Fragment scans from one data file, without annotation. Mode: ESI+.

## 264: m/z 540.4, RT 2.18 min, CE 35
- s, above 30% of base peak: 311.1, 340.4
- m, 5-30%: 283.2, 284.3, 300.8, 310.2, 327.7, 328.8, 521.4, 522.4

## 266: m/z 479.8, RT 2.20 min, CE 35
- s, above 30% of base peak: 461.5, 462.4, 480.0
- m, 5-30%: 256.3, 335.5, 353.1, 435.7, 463.3, 470.7, 471.5

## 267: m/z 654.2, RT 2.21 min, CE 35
- s, above 30% of base peak: 635.4, 638.9, 654.1
- m, 5-30%: 369.2, 397.1, 541.4, 561.5, 597.4, 636.5, 637.9

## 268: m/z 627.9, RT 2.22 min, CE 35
- s, above 30% of base peak: 609.4, 610.8, 627.9
- m, 5-30%: 333.1, 369.9, 371.1, 455.4, 539.0, 612.0, 613.0

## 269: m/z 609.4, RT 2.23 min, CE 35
- s, above 30% of base peak: 351.6, 352.3, 353.2, 368.9, 369.9, 590.5, 591.5
- m, 5-30%: 370.9, 565.3, 593.3

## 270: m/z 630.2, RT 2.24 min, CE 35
- s, above 30% of base peak: 611.5, 612.5, 629.9
- m, 5-30%: 334.4, 373.2, 374.2, 390.6, 433.4, 443.4, 620.5

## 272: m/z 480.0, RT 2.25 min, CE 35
- s, above 30% of base peak: 461.4, 462.4
- m, 5-30%: 256.3, 351.4, 352.4, 406.4, 407.4, 435.3, 436.2, 480.1

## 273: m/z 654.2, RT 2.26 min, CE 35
- s, above 30% of base peak: 597.3, 635.5, 639.1, 654.0
- m, 5-30%: 370.3, 541.2, 561.5, 579.4, 636.5, 638.0

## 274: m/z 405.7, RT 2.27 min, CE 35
- s, above 30% of base peak: 312.0, 362.3, 377.1, 387.1, 388.3, 389.1
- m, 5-30%: 313.3, 324.8, 327.8, 378.4

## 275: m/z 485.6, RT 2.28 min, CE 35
- s, above 30% of base peak: 359.1, 467.4, 468.4
- m, 5-30%: 291.3, 296.5, 429.3, 441.3, 443.3, 469.2, 470.1

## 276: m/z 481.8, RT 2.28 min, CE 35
- s, above 30% of base peak: 309.1, 326.9, 463.4
- m, 5-30%: 310.1, 324.9, 407.8, 422.2, 439.3, 464.3, 481.7

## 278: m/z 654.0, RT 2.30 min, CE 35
- s, above 30% of base peak: 597.4, 635.4, 638.9
- m, 5-30%: 369.4, 541.4, 561.6, 579.5, 636.3, 637.0, 654.2

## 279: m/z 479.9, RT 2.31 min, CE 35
- s, above 30% of base peak: 461.4, 462.4, 480.1
- m, 5-30%: 256.3, 269.0, 286.8, 320.5, 353.0, 406.5, 451.6

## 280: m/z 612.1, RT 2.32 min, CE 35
- s, above 30% of base peak: 355.2, 356.3, 593.7, 594.5, 612.0
- m, 5-30%: 354.2, 357.3, 567.5, 570.3, 595.9

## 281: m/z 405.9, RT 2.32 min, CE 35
- s, above 30% of base peak: 312.2, 313.1, 328.1, 349.1, 377.3, 387.3, 388.2, 389.0
- m, 5-30%: 324.9, 390.2

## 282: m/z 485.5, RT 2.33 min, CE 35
- s, above 30% of base peak: 467.3, 468.4, 469.1
- m, 5-30%: 296.1, 358.6, 359.4, 429.2, 441.5, 470.0, 477.2

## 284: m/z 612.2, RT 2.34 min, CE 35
- s, above 30% of base peak: 355.1, 356.2, 593.5, 594.6, 612.0
- m, 5-30%: 310.5, 354.2, 357.1, 372.7, 595.9

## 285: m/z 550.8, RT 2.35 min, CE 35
- s, above 30% of base peak: 298.5, 312.8, 463.0, 532.6, 533.6, 535.0, 551.0
- m, 5-30%: 295.3, 296.1, 506.7

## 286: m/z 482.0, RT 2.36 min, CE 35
- s, above 30% of base peak: 327.0, 463.4, 464.5, 481.6
- m, 5-30%: 282.0, 355.3, 407.7, 422.6, 465.3, 466.2

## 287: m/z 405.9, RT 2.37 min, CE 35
- s, above 30% of base peak: 312.2, 313.1, 349.2, 377.2, 387.2, 388.6, 406.2
- m, 5-30%: 328.2, 360.9, 390.1

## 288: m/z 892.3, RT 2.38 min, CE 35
- s, above 30% of base peak: 635.5, 636.5, 637.5, 873.7, 874.5
- m, 5-30%: 608.3, 609.4, 610.5, 663.5, 873.1

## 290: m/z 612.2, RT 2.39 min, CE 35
- s, above 30% of base peak: 355.2, 356.3, 373.3, 593.5, 594.5, 611.9
- m, 5-30%: 354.2, 357.2, 596.2, 604.1

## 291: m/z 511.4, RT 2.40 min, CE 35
- s, above 30% of base peak: 282.2, 299.8, 300.8
- m, 5-30%: 281.1, 283.2, 419.2, 493.4, 494.4, 501.7, 511.1

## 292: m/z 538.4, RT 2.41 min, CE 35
- s, above 30% of base peak: 282.1, 299.8, 309.6, 310.2, 327.1, 327.9
- m, 5-30%: 283.1, 299.2, 301.0, 326.4

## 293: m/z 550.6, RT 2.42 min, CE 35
- s, above 30% of base peak: 295.3, 296.1, 298.3, 313.0, 462.1, 532.5, 550.8
- m, 5-30%: 463.0, 533.5, 535.0

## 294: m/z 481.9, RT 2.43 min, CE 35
- s, above 30% of base peak: 327.0, 407.8, 425.3, 437.2, 463.5, 464.4
- m, 5-30%: 309.3, 401.2, 466.4, 481.8

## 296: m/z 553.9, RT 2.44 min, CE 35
- s, above 30% of base peak: 535.5, 536.4, 554.1
- m, 5-30%: 296.4, 313.3, 327.7, 497.9, 509.4, 511.0, 552.2

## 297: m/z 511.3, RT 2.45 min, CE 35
- s, above 30% of base peak: 282.1, 299.7
- w, below 5%: 300.7, 310.3, 317.1, 317.7, 327.9, 492.6, 493.4, 511.1

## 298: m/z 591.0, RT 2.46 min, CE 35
- s, above 30% of base peak: 334.3, 335.2, 351.9, 352.9, 572.6, 573.5
- m, 5-30%: 349.2, 351.2, 366.9, 591.0

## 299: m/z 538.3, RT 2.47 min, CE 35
- s, above 30% of base peak: 282.1, 299.9, 310.2, 327.0, 327.9
- m, 5-30%: 256.2, 283.2, 299.2, 300.9, 309.2
